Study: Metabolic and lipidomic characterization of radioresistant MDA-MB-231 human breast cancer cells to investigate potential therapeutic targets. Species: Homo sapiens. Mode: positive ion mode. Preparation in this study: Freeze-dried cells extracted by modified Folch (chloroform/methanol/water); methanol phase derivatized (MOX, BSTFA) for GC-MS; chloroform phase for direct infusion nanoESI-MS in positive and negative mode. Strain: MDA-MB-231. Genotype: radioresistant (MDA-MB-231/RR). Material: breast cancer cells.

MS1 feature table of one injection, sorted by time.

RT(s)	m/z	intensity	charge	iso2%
36	835.6	2.1e4	-	-
36	840.4	2.1e4	-	-
36	1168.6	2.0e4	-	-
36	732.7	3.9e4	-	-
36	784.3	2.5e4	-	-
36	641.3	2.4e4	-	-
36	769.4	2.3e4	-	-
36	537.2	2.2e4	-	-
36	1034.8	3.0e4	-	-
36	583.9	2.6e4	-	-
36	898.6	2.5e4	-	-
36	986.6	2.3e4	-	-
36	827.9	2.2e4	-	-
36	600.4	2.1e4	-	-
36	579.3	3.5e4	-	-
36	832.9	3.3e4	-	-
36	606.7	3.3e4	-	-
36	797.8	3.2e4	-	-
36	624.9	3.2e4	-	-
36	835.3	2.3e4	-	-
36	845.6	2.2e4	1	-
36	580.8	2.2e4	-	-
36	485.0	2.1e4	-	-
36	793.1	2.0e4	-	-
36	672.0	2.0e4	-	-
36	586.0	2.4e4	-	-
36	822.3	2.2e4	-	-
36	504.5	2.2e4	-	-
36	895.6	2.7e4	-	-
36	622.5	2.2e4	-	-
36	600.6	2.2e4	-	-
36	583.1	2.0e4	-	-
36	1033.3	2.0e4	-	-
36	1009.4	4.2e4	-	-
36	641.1	2.6e4	-	-
37	608.0	3.5e4	-	-
37	825.1	2.9e4	-	-
37	833.6	2.2e4	-	-
37	598.5	2.2e4	-	-
37	580.7	2.0e4	-	-
